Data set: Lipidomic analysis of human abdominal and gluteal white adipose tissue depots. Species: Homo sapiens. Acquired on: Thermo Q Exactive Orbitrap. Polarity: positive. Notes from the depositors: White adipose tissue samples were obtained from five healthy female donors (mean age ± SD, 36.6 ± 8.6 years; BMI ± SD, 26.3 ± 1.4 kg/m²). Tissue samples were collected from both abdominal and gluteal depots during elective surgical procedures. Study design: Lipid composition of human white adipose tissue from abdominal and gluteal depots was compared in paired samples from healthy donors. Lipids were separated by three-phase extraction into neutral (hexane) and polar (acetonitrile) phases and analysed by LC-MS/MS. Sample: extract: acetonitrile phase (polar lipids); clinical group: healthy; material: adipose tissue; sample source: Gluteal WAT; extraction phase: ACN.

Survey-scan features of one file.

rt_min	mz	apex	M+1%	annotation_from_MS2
23.01	883.775	6.8e5	62	C55H104O6 [M+Na]+
27.05	548.505	6.8e5	-
27.45	313.144	1.0e6	-	C19H20O4 [M+H]+
27.50	395.365	7.4e5	-	C24H47N2O2+
27.63	251.047	5.9e5	-
28.20	369.126	6.7e5	-	C21H22O4P+
28.25	446.276	1.1e6	-	C22H40NO8+
28.38	327.009	1.2e6	-
28.42	279.160	1.3e6	19	C16H23O4+
29.53	327.079	1.3e6	-
30.01	418.245	1.1e6	-	C20H36NO8+
31.34	329.006	1.2e6	-
31.52	414.271	2.0e6	-
31.56	393.299	8.9e5	-
31.83	488.874	1.3e6	-
31.96	420.886	1.7e6	-
31.96	352.898	1.2e6	-
32.23	413.267	7.7e6	-
32.23	441.299	6.8e5	-
32.36	251.186	7.4e5	-	C12H27O5+
32.54	301.142	2.0e6	-
32.54	335.126	1.5e6	-
32.54	312.363	6.2e5	27
32.58	304.301	1.5e6	21	C21H38N [M]+
32.58	326.379	1.3e6	23
32.58	556.861	1.2e6	-
32.58	624.849	1.1e6	11
32.58	692.836	9.1e5	13
32.58	447.905	8.6e5	-
32.58	760.824	8.3e5	13
32.58	515.893	6.6e5	-
32.58	828.811	6.5e5	16
32.58	896.798	6.1e5	17
32.58	451.231	6.1e5	27
32.63	430.915	2.5e7	7
32.63	362.927	1.7e7	5
32.63	498.902	1.7e7	8
32.63	566.890	1.4e7	9
32.63	634.877	1.1e7	11
32.63	702.865	1.0e7	12
32.63	770.852	8.1e6	13
32.63	838.839	6.6e6	14
32.63	906.827	4.9e6	14
32.63	974.814	3.7e6	15
32.63	294.939	2.9e6	-
32.63	1042.802	2.7e6	16
32.63	1110.789	1.9e6	18
32.63	804.846	1.8e6	-
32.63	736.858	1.7e6	-
32.63	872.833	1.5e6	-
32.63	1178.778	1.3e6	-
32.63	940.820	1.2e6	-
32.63	256.963	9.6e5	-
32.63	270.978	8.9e5	-
32.63	1008.809	7.9e5	-
32.63	668.872	7.4e5	-
32.63	460.925	6.7e5	-
32.63	1076.796	6.6e5	-
32.67	446.889	1.4e6	-
32.67	514.876	1.0e6	-
32.67	378.901	8.6e5	-
32.67	582.864	7.2e5	-
32.67	650.851	6.7e5	-
32.67	273.168	6.3e5	-
32.71	300.896	1.2e6	-
32.71	436.871	1.0e6	-
32.71	368.884	1.0e6	-
32.71	504.859	9.1e5	-
32.71	572.847	7.1e5	-
